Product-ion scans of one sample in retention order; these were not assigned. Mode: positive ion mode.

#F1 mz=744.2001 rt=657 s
strong (>30%): 117.0962 175.1387 233.1793 389.2553 410.2613 447.2964 468.3008 496.3307 563.3791 621.4219 679.4640 737.5071 739.4857 740.4944

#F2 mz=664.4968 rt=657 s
strong (>30%): 117.0965 175.1383 380.2498 389.2543 409.2707 438.2934 438.7935 447.2966 467.3127 496.3345 505.3387 525.3560 563.3790 621.4218

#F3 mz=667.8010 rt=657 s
strong (>30%): 667.7937
medium (5-30%): 389.2546 409.2706 438.2923 447.2963 467.3131 505.3378 563.3792 621.4211
weak (<5%): 117.0965 380.2506 438.7932 496.3347 525.3530

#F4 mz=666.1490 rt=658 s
strong (>30%): 117.0965 175.1384 380.2508 389.2551 409.2701 438.2923 447.2965 467.3145 496.3336 505.3380 525.3547 563.3801 621.4215 622.4238

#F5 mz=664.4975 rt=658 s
strong (>30%): 117.0967 175.1377 313.2025 380.2501 389.2546 409.2716 438.2916 447.2966 467.3127 496.3344 505.3365 525.3551 563.3797 621.4213

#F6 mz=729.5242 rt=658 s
strong (>30%): 117.0964 157.1277 175.1384 389.2557 409.2710 417.2688 447.2937 475.3116 504.3312 505.3380 563.3820 621.4206 679.4613 695.4586

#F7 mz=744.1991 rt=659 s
strong (>30%): 117.0960 157.1286 175.1382 438.2946 439.2838 447.2968 468.3026 497.3262 505.3372 563.3749 621.4237 679.4622 737.5059 739.4856

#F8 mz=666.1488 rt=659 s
strong (>30%): 117.0964 175.1378 380.2498 389.2533 409.2703 438.2911 438.7924 447.2946 467.3097 467.8114 496.3319 505.3363 563.3773 621.4188

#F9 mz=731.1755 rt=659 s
strong (>30%): 731.1660
medium (5-30%): 505.3360
weak (<5%): 117.0962 175.1372 389.2541 417.2659 438.2894 446.2897 447.2941 504.3308 533.3483 563.3774 621.4178 679.4588

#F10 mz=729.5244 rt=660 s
strong (>30%): 117.0961 175.1376 405.2452 417.2667 438.2915 446.2872 447.2953 475.3061 504.3302 505.3339 533.3483 563.3800 621.4199 679.4601

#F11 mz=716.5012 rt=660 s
strong (>30%): 117.0957 175.1373 389.2534 409.2698 424.2765 438.2909 447.2949 453.2935 482.3156 505.3350 563.3760 621.4199 679.4585 709.4715

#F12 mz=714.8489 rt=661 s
strong (>30%): 117.0964 175.1375 389.2530 395.2547 419.2621 424.2745 447.2963 477.3045 482.3154 505.3343 621.4207 651.4303 679.4572 709.4723

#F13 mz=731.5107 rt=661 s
strong (>30%): 731.5000
medium (5-30%): 409.2692 417.2676 438.2910 446.2869 447.2928 475.3102 504.3293 505.3342 533.3503 621.4194
weak (<5%): 117.0968 389.2520 467.3089

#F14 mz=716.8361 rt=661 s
strong (>30%): 117.0965 409.2701 424.2759 438.2902 447.2955 453.2956 467.3112 482.3159 496.3329 505.3371 511.3362 540.3589 679.4597 709.4718

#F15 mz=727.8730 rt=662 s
strong (>30%): 117.0951 389.2516 446.2853 447.2941 467.3121 475.3082 504.3288 505.3354 563.3772 621.4208 679.4594 725.4905 725.8196 726.1563

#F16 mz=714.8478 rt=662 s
strong (>30%): 117.0966 175.1371 389.2540 419.2625 424.2769 438.2913 447.2933 453.2969 467.3129 482.3170 621.4193 651.4288 679.4610 709.4711

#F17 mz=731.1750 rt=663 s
strong (>30%): 731.1662
medium (5-30%): 117.0963
weak (<5%): 389.2518 409.2710 417.2675 438.2939 446.2862 447.2932 467.3125 475.3069 505.3354 533.3494 563.3768 621.4174

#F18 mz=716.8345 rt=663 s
strong (>30%): 716.8245
medium (5-30%): 117.0963 395.2552 409.2686 424.2755 438.2904 447.2941 453.2962 467.3113 482.3171 511.3399 621.4195 679.4634 709.4736

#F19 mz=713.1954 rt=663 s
strong (>30%): 117.0961 389.2536 395.2544 419.2637 424.2755 438.2901 447.2961 453.2969 467.3122 482.3181 505.3370 563.3770 621.4191 709.4730

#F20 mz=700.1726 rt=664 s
strong (>30%): 117.0961 175.1373 389.2553 402.2625 431.2836 433.2804 447.2948 489.3272 496.3365 505.3349 563.3788 621.4188 679.4588 697.1431

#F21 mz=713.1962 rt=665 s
strong (>30%): 117.0961 175.1375 389.2522 419.2629 424.2756 438.2919 447.2958 453.2959 482.3169 505.3365 563.3779 621.4214 679.4637 709.4743

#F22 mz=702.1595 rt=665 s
strong (>30%): 702.1497
medium (5-30%): 117.0965 389.2545 402.2619 409.2715 431.2828 438.2909 447.2936 460.3009 467.3121 505.3368 621.4172 665.4482 679.4594

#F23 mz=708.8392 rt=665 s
strong (>30%): 99.0864 117.0957 157.1270 175.1378 233.1796 419.2623 447.2964 477.3062 593.3889 621.4255 667.4600 667.7930 679.4630 686.8041

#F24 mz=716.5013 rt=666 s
strong (>30%): 117.0961 395.2534 409.2690 419.2631 447.2938 453.2951 467.3111 482.3158 505.3357 511.3381 563.3780 621.4177 679.4615 709.4742

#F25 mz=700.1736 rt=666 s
strong (>30%): 117.0957 175.1385 402.2614 409.2698 431.2844 433.2795 447.2945 460.3023 491.3207 505.3350 563.3789 607.4032 665.4489 679.4608

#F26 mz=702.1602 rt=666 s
strong (>30%): 117.0962 389.2521 402.2611 409.2705 431.2837 433.2797 438.2903 447.2941 460.3028 467.3138 489.3217 563.3770 665.4439 679.4598

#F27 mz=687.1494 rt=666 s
strong (>30%): 117.0962 389.2551 409.2684 438.2916 447.2947 467.3123 496.3307 505.3355 563.3813 621.4202 667.4564 667.7902 668.1247 679.4630

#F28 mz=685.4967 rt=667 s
strong (>30%): 447.2954 682.1298 682.4633 682.8020
medium (5-30%): 389.2516 409.2687 467.3105 505.3390 563.3792 621.4156 667.4582 679.4624 682.1994 683.1403

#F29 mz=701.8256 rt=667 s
strong (>30%): 701.8151
medium (5-30%): 431.2833 447.2965 489.3242
weak (<5%): 117.0960 389.2542 409.2695 433.2791 438.2912 460.3047 491.3222 505.3380 665.4460 679.4603

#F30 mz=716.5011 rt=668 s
strong (>30%): 716.4905
weak (<5%): 117.0971 175.1386 389.2542 409.2716 424.2764 438.2914 447.2968 453.2964 482.3171 511.3357 621.4197 679.4610 709.4738

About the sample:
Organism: Mus musculus
MS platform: impact
Sample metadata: material: feces; health: healthy; method: LC-MS C18 positive ESI, maXis Impact; latitude and longitude as deposited: 32.84 N, 117.26 W; extract: 50% methanol; treatment: uninfected control; time: day 49 post-infection; infection phase: post
Repository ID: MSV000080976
